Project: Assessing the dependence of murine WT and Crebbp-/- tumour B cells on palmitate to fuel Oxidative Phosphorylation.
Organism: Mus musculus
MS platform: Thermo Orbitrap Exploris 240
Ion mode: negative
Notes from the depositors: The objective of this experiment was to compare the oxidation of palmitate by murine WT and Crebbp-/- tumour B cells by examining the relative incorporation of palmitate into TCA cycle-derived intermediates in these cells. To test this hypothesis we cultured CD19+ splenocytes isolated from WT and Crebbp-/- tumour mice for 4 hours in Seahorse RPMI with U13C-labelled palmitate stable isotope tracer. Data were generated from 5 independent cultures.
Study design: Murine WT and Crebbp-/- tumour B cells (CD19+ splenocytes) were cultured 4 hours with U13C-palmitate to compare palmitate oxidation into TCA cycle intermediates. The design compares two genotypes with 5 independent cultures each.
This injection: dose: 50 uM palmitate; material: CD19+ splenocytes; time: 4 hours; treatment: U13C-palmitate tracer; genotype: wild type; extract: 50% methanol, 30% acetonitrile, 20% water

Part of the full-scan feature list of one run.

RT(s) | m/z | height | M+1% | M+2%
755 | 165.058 | 8.6e4 | - | -
755 | 369.198 | 7.8e4 | - | -
755 | 315.045 | 7.8e4 | - | -
755 | 295.034 | 6.4e4 | - | -
755 | 347.216 | 4.7e4 | - | -
756 | 362.148 | 7.7e4 | - | -
756 | 301.051 | 5.2e4 | - | -
756 | 309.028 | 5.0e4 | - | -
756 | 335.026 | 4.4e4 | - | -
757 | 91.022 | 5.1e5 | 3 | -
757 | 174.955 | 8.5e4 | - | -
757 | 504.151 | 4.4e4 | - | -
762 | 193.026 | 2.6e5 | - | -
764 | 272.883 | 7.2e5 | - | -
764 | 117.929 | 6.3e5 | - | -
764 | 192.911 | 3.2e5 | - | -
764 | 114.934 | 2.9e5 | - | -
764 | 118.927 | 1.6e5 | - | -
764 | 196.903 | 1.5e5 | - | -
764 | 273.883 | 1.4e5 | - | -
764 | 118.918 | 1.0e5 | - | -
764 | 196.904 | 8.5e4 | - | -
766 | 81.046 | 5.7e5 | - | -
766 | 90.971 | 4.5e5 | - | -
771 | 90.971 | 4.8e5 | - | -
773 | 165.058 | 8.4e4 | - | -
777 | 74.025 | 1.4e5 | - | -
779 | 90.971 | 4.7e5 | - | -
781 | 162.960 | 7.0e4 | - | -
783 | 73.030 | 4.3e5 | - | -
785 | 305.994 | 8.2e4 | - | -
790 | 96.977 | 8.9e4 | - | -
790 | 386.182 | 3.7e4 | - | -
792 | 94.982 | 5.0e4 | - | -
792 | 166.058 | 3.9e4 | - | -
793 | 239.140 | 2.0e5 | - | -
794 | 90.971 | 4.8e5 | - | -
794 | 91.022 | 4.8e5 | - | -
799 | 73.030 | 4.3e5 | - | -
799 | 117.929 | 3.4e5 | - | -
799 | 114.934 | 1.7e5 | - | -
799 | 118.918 | 8.7e4 | - | -
799 | 118.927 | 8.2e4 | - | -
799 | 162.960 | 7.0e4 | - | -
800 | 90.971 | 4.8e5 | - | -
801 | 74.994 | 4.5e4 | - | -
803 | 195.906 | 5.2e5 | 9 | -
803 | 272.883 | 3.5e5 | - | -
803 | 118.918 | 7.0e4 | - | -
803 | 196.903 | 6.9e4 | - | -
803 | 273.883 | 6.4e4 | - | -
803 | 196.905 | 3.8e4 | - | -
805 | 80.965 | 7.4e5 | - | -
806 | 165.058 | 7.6e4 | 18 | -
808 | 256.890 | 5.6e4 | - | -
809 | 91.022 | 5.0e5 | - | -
809 | 240.022 | 7.1e4 | - | -
809 | 266.038 | 5.7e4 | - | -
811 | 74.025 | 1.3e5 | - | -
812 | 90.971 | 4.9e5 | - | -
815 | 162.960 | 8.1e4 | - | -
817 | 312.904 | 4.6e4 | - | -
818 | 90.971 | 4.8e5 | - | -
819 | 406.902 | 1.2e5 | - | -
819 | 250.037 | 6.6e4 | - | -
819 | 234.926 | 4.0e4 | - | -
821 | 288.895 | 3.8e4 | - | -
825 | 194.906 | 7.2e5 | - | -
825 | 168.961 | 5.2e4 | - | -
826 | 80.965 | 7.0e5 | - | -
827 | 408.891 | 4.9e4 | - | -
828 | 165.058 | 7.9e4 | - | -
829 | 194.906 | 7.4e5 | - | -
829 | 162.960 | 7.7e4 | - | -
830 | 74.025 | 1.3e5 | - | -
831 | 90.971 | 5.0e5 | - | -
831 | 164.939 | 5.4e4 | - | -
832 | 328.925 | 1.6e5 | - | -
832 | 238.128 | 5.6e4 | - | -
835 | 162.960 | 8.5e4 | - | -
836 | 94.993 | 3.1e5 | - | -
836 | 166.051 | 3.8e4 | - | -
837 | 80.965 | 7.3e5 | - | -
839 | 172.970 | 1.3e5 | - | -
840 | 195.906 | 4.0e5 | - | -
840 | 117.929 | 3.1e5 | - | -
840 | 114.934 | 1.6e5 | - | -
840 | 192.911 | 1.4e5 | - | -
840 | 118.918 | 6.7e4 | - | -
842 | 90.971 | 5.1e5 | - | -
842 | 76.970 | 2.1e5 | - | -
843 | 81.046 | 4.8e5 | - | -
846 | 250.948 | 2.0e5 | - | -
846 | 371.966 | 4.0e4 | - | -
848 | 80.965 | 7.0e5 | - | -
848 | 74.025 | 1.3e5 | - | -
849 | 90.971 | 4.8e5 | - | -
849 | 580.258 | 8.2e4 | - | -
851 | 73.030 | 4.1e5 | - | -
852 | 123.946 | 4.9e4 | - | -
852 | 272.883 | 1.6e5 | - | -
854 | 90.971 | 4.8e5 | - | -
854 | 332.896 | 3.7e4 | - | -
855 | 91.022 | 4.9e5 | - | -
855 | 162.960 | 1.1e5 | - | -
857 | 94.993 | 3.5e5 | - | -
857 | 74.025 | 1.3e5 | - | -
859 | 272.883 | 3.2e5 | - | -
859 | 192.911 | 1.6e5 | - | -
859 | 196.903 | 6.0e4 | - | -
859 | 196.910 | 3.9e4 | - | -
861 | 172.958 | 7.3e5 | - | -
861 | 162.960 | 1.2e5 | - | -
864 | 80.965 | 7.1e5 | - | -
864 | 314.886 | 7.6e4 | - | -
864 | 165.058 | 6.9e4 | - | -
864 | 154.960 | 5.0e4 | - | -
865 | 90.971 | 4.7e5 | - | -
865 | 195.906 | 3.3e5 | - | -
865 | 117.929 | 2.5e5 | - | -
865 | 114.934 | 8.8e4 | - | -
867 | 94.993 | 3.6e5 | - | -
869 | 80.965 | 6.7e5 | - | -
869 | 162.960 | 1.4e5 | - | -
871 | 156.943 | 2.1e5 | - | -
872 | 254.919 | 1.3e5 | - | -
873 | 206.047 | 1.8e5 | - | -
875 | 74.025 | 1.1e5 | - | -
875 | 194.952 | 1.1e5 | - | -
877 | 354.878 | 5.1e4 | - | -
877 | 356.867 | 3.7e4 | - | -
878 | 294.911 | 6.3e4 | - | -
878 | 411.958 | 4.3e4 | - | -
878 | 376.860 | 3.8e4 | - | -
880 | 117.929 | 1.2e5 | - | -
880 | 272.883 | 8.5e4 | - | -
881 | 180.958 | 5.3e4 | - | -
882 | 196.936 | 9.5e4 | - | -
883 | 272.019 | 8.4e4 | - | -
883 | 280.873 | 7.7e4 | - | -
884 | 316.894 | 3.9e4 | - | -
885 | 346.845 | 6.0e4 | - | -
886 | 195.906 | 4.5e5 | - | -
886 | 117.929 | 3.3e5 | - | -
886 | 272.883 | 1.6e5 | - | -
886 | 192.911 | 1.4e5 | - | -
886 | 118.918 | 7.2e4 | - | -
888 | 94.993 | 3.6e5 | - | -
888 | 222.915 | 2.8e5 | - | -
888 | 234.945 | 7.2e4 | - | -
889 | 262.907 | 2.6e5 | - | -
889 | 290.029 | 7.1e4 | - | -
889 | 246.930 | 5.1e4 | - | -
889 | 300.917 | 5.1e4 | - | -
889 | 235.904 | 3.7e4 | - | -
890 | 312.011 | 1.9e5 | - | -
890 | 244.906 | 9.2e4 | - | -
890 | 255.901 | 5.3e4 | - | -
891 | 224.916 | 2.0e5 | - | -
891 | 264.908 | 1.9e5 | - | -
891 | 377.983 | 1.4e5 | - | -
891 | 310.878 | 9.8e4 | - | -
891 | 304.901 | 8.3e4 | - | -
891 | 288.887 | 6.0e4 | - | -
891 | 267.892 | 3.6e4 | - | -
891 | 328.879 | 2.9e5 | - | -
891 | 394.851 | 2.0e5 | - | -
891 | 417.975 | 8.3e4 | - | -
891 | 330.880 | 8.3e4 | - | -
891 | 308.883 | 4.3e4 | - | -
891 | 352.863 | 4.2e4 | - | -
891 | 527.973 | 3.8e4 | - | -
892 | 436.844 | 1.5e5 | - | -
892 | 434.843 | 1.4e5 | - | -
892 | 500.815 | 1.2e5 | - | -
892 | 350.870 | 8.2e4 | - | -
892 | 368.872 | 5.1e4 | - | -
892 | 426.838 | 5.0e4 | - | -
892 | 320.874 | 4.9e4 | - | -
892 | 446.834 | 4.8e4 | - | -
892 | 393.852 | 4.1e4 | - | -
892 | 414.847 | 3.8e4 | - | -
893 | 344.877 | 2.9e5 | - | -
893 | 291.895 | 2.7e5 | - | -
893 | 311.891 | 2.3e5 | - | -
893 | 370.872 | 1.6e5 | - | -
893 | 564.791 | 1.0e5 | - | -
893 | 458.826 | 7.5e4 | - | -
893 | 438.865 | 6.3e4 | - | -
893 | 483.947 | 5.6e4 | - | -
893 | 479.820 | 5.2e4 | - | -
893 | 611.956 | 5.0e4 | - | -
893 | 542.809 | 4.7e4 | - | -
893 | 331.894 | 4.1e4 | - | -
893 | 356.885 | 4.0e4 | - | -
894 | 397.859 | 2.6e5 | - | -
894 | 364.873 | 2.3e5 | - | -
894 | 376.865 | 1.6e5 | - | -
894 | 609.788 | 1.6e5 | - | -
894 | 470.837 | 1.2e5 | - | -
894 | 120.972 | 9.7e4 | - | -
894 | 482.829 | 9.0e4 | - | -
894 | 408.854 | 8.4e4 | - | -
894 | 670.755 | 8.3e4 | - | -
894 | 332.901 | 8.2e4 | - | -
894 | 384.876 | 8.0e4 | - | -
894 | 323.883 | 7.9e4 | - | -
894 | 306.922 | 7.6e4 | - | -
894 | 606.780 | 6.8e4 | - | -
894 | 333.899 | 6.7e4 | - | -
894 | 429.847 | 6.2e4 | - | -
894 | 589.912 | 5.8e4 | - | -
894 | 522.806 | 5.2e4 | - | -
894 | 456.834 | 5.1e4 | - | -
894 | 860.701 | 4.9e4 | - | -
894 | 495.835 | 4.9e4 | - | -
894 | 412.886 | 4.8e4 | - | -
894 | 366.884 | 4.1e4 | - | -
894 | 462.849 | 4.1e4 | - | -
894 | 346.888 | 4.1e4 | - | -
894 | 553.797 | 3.9e4 | - | -
894 | 659.763 | 3.8e4 | - | -
895 | 73.030 | 4.9e5 | - | -
895 | 450.841 | 2.3e5 | - | -
895 | 417.855 | 2.2e5 | - | -
895 | 556.806 | 1.7e5 | - | -
895 | 503.824 | 1.5e5 | - | -
895 | 523.820 | 1.5e5 | - | -
895 | 396.861 | 1.5e5 | - | -
895 | 449.843 | 1.4e5 | - | -
895 | 258.909 | 9.3e4 | - | -
895 | 661.771 | 8.6e4 | - | -
895 | 373.885 | 8.0e4 | - | -
895 | 386.881 | 7.6e4 | - | -
895 | 630.785 | 7.3e4 | - | -
895 | 375.869 | 7.1e4 | - | -
895 | 355.873 | 6.4e4 | - | -
895 | 730.087 | 5.2e4 | - | -
895 | 515.831 | 4.3e4 | - | -
895 | 620.783 | 4.3e4 | - | -
896 | 576.802 | 1.2e5 | 51 | -
896 | 588.794 | 1.1e5 | - | -
896 | 747.740 | 9.6e4 | - | -
896 | 629.784 | 9.4e4 | - | -
896 | 419.866 | 9.3e4 | - | -
896 | 555.807 | 8.7e4 | - | -
896 | 478.858 | 7.9e4 | - | -
896 | 558.817 | 7.7e4 | - | -
896 | 694.758 | 7.6e4 | - | -
896 | 452.852 | 7.3e4 | - | -
896 | 538.821 | 7.0e4 | - | -
896 | 505.834 | 6.8e4 | - | -
896 | 485.838 | 6.7e4 | - | -
896 | 714.754 | 6.5e4 | - | -
896 | 608.789 | 6.1e4 | - | -
896 | 682.766 | 6.1e4 | - | -
896 | 716.091 | 5.5e4 | - | -
896 | 651.778 | 5.3e4 | - | -
896 | 726.748 | 5.0e4 | - | -
896 | 840.698 | 4.5e4 | - | -
896 | 409.867 | 4.1e4 | - | -
897 | 641.776 | 1.2e5 | - | -
897 | 715.753 | 1.1e5 | 54 | -
897 | 768.735 | 1.1e5 | - | -
897 | 821.717 | 8.1e4 | - | -
897 | 800.724 | 7.6e4 | - | -
897 | 399.870 | 7.5e4 | - | -
897 | 787.398 | 6.6e4 | - | -
897 | 735.748 | 6.6e4 | - | -
897 | 591.803 | 6.1e4 | - | -
897 | 664.781 | 5.6e4 | - | -
897 | 439.863 | 4.6e4 | - | -
897 | 611.799 | 4.3e4 | - | -
897 | 751.411 | 4.3e4 | - | -
898 | 662.771 | 1.4e5 | - | -
898 | 822.721 | 7.2e4 | - | -
898 | 681.434 | 6.6e4 | - | -
898 | 752.077 | 6.4e4 | - | -
899 | 91.022 | 5.3e5 | - | -
899 | 644.785 | 6.2e4 | - | -
899 | 673.766 | 5.8e4 | - | -
899 | 836.050 | 5.7e4 | - | -
899 | 841.715 | 5.5e4 | - | -
899 | 99.009 | 4.7e4 | - | -
899 | 878.709 | 4.5e4 | - | -
899 | 94.030 | 4.2e4 | - | -
899 | 871.373 | 4.0e4 | - | -
900 | 81.046 | 5.1e5 | - | -
900 | 145.983 | 3.2e5 | - | -
900 | 858.041 | 7.3e4 | - | -
900 | 166.066 | 5.8e4 | - | -
900 | 874.698 | 5.1e4 | - | -
900 | 808.723 | 5.0e4 | - | -
900 | 736.749 | 4.5e4 | - | -
901 | 89.024 | 3.8e5 | - | -
901 | 124.040 | 6.2e4 | - | -
901 | 810.732 | 5.0e4 | - | -
902 | 98.967 | 1.7e5 | - | -
902 | 838.390 | 1.2e5 | - | -
902 | 100.217 | 4.5e4 | - | -
903 | 895.368 | 2.3e5 | - | -
903 | 760.095 | 2.1e5 | - | -
903 | 122.964 | 1.5e5 | - | -
903 | 527.830 | 5.8e4 | - | -
903 | 642.092 | 5.6e4 | - | -
904 | 91.022 | 6.0e5 | - | -
904 | 851.405 | 6.6e4 | - | -
904 | 73.976 | 8.4e4 | - | -
905 | 420.864 | 2.2e5 | - | -
905 | 83.724 | 1.5e5 | - | -
905 | 93.001 | 1.5e5 | - | -
905 | 790.073 | 1.1e5 | - | -
905 | 874.045 | 1.1e5 | - | -
905 | 71.014 | 1.1e5 | - | -
905 | 147.963 | 8.7e4 | - | -
906 | 817.398 | 3.4e5 | - | -
906 | 123.971 | 3.3e5 | - | -
906 | 810.070 | 2.3e5 | - | -
906 | 845.724 | 1.9e5 | - | -
906 | 814.236 | 1.3e5 | - | -
906 | 895.702 | 1.1e5 | - | -
907 | 416.899 | 5.0e5 | - | -
907 | 873.377 | 4.8e5 | - | -
907 | 780.762 | 4.7e5 | - | -
907 | 462.868 | 3.4e5 | - | -
907 | 860.381 | 3.1e5 | - | -
907 | 180.926 | 3.0e5 | - | -
907 | 190.955 | 2.9e5 | - | -
907 | 100.217 | 2.8e5 | - | -
907 | 610.824 | 2.8e5 | - | -
907 | 816.083 | 2.5e5 | - | -
907 | 122.970 | 2.5e5 | - | -
907 | 730.785 | 2.5e5 | - | -
907 | 602.307 | 2.4e5 | - | -
907 | 676.112 | 2.3e5 | - | -
907 | 253.927 | 2.1e5 | - | -
907 | 266.929 | 1.9e5 | - | -
907 | 878.209 | 1.9e5 | - | -
907 | 527.330 | 1.9e5 | - | -
907 | 224.916 | 1.8e5 | - | -
907 | 142.982 | 1.8e5 | - | -
907 | 803.744 | 1.7e5 | - | -
907 | 291.895 | 1.7e5 | - | -
907 | 886.726 | 1.6e5 | - | -
907 | 74.962 | 1.4e5 | - | -
907 | 717.290 | 1.3e5 | - | -
907 | 220.965 | 1.0e5 | - | -
908 | 228.939 | 6.1e5 | - | -
908 | 400.854 | 5.9e5 | - | -
908 | 537.833 | 5.9e5 | - | -
908 | 772.245 | 5.6e5 | 52 | -
908 | 389.877 | 5.3e5 | - | -
908 | 724.773 | 5.2e5 | - | -
908 | 162.965 | 4.8e5 | - | -
908 | 294.895 | 3.8e5 | - | -
908 | 705.797 | 3.6e5 | - | -
908 | 100.002 | 3.6e5 | - | -
908 | 711.434 | 3.4e5 | - | -
908 | 136.983 | 3.3e5 | - | -
908 | 181.009 | 2.7e5 | - | -
908 | 768.082 | 2.6e5 | - | -
908 | 362.891 | 2.5e5 | - | -
908 | 808.754 | 2.5e5 | - | -
908 | 719.095 | 2.4e5 | 95 | -
908 | 689.451 | 2.3e5 | - | -
908 | 387.878 | 2.2e5 | - | -
908 | 682.124 | 2.2e5 | - | -
908 | 782.076 | 2.2e5 | - | -
908 | 82.974 | 2.2e5 | - | -
908 | 388.887 | 2.2e5 | - | -
908 | 286.891 | 2.2e5 | - | -
908 | 732.428 | 2.1e5 | 98 | -
908 | 183.984 | 2.0e5 | - | -
908 | 803.069 | 2.0e5 | - | -
908 | 400.846 | 1.8e5 | - | -
908 | 640.791 | 1.8e5 | - | -
908 | 164.978 | 1.7e5 | - | -
908 | 860.715 | 1.7e5 | - | -
908 | 781.264 | 1.6e5 | - | -
908 | 200.957 | 1.4e5 | - | -
908 | 84.991 | 1.3e5 | - | -
908 | 162.968 | 1.0e5 | - | -
908 | 88.040 | 8.7e4 | - | -
909 | 560.316 | 6.8e5 | 62 | -
909 | 719.263 | 6.0e5 | 97 | -
909 | 356.904 | 5.6e5 | - | -
909 | 767.413 | 5.6e5 | - | -
909 | 580.312 | 5.1e5 | 73 | -
909 | 162.955 | 4.9e5 | - | -
909 | 716.788 | 4.9e5 | - | -
909 | 769.770 | 4.8e5 | - | -
909 | 632.806 | 4.8e5 | - | -
909 | 162.955 | 4.7e5 | - | -
909 | 855.725 | 4.3e5 | - | -
909 | 124.002 | 3.9e5 | - | -
909 | 303.909 | 3.8e5 | - | -
909 | 256.927 | 3.7e5 | - | -
909 | 495.841 | 3.7e5 | - | -
909 | 833.743 | 3.6e5 | - | -
909 | 738.112 | 3.6e5 | - | -
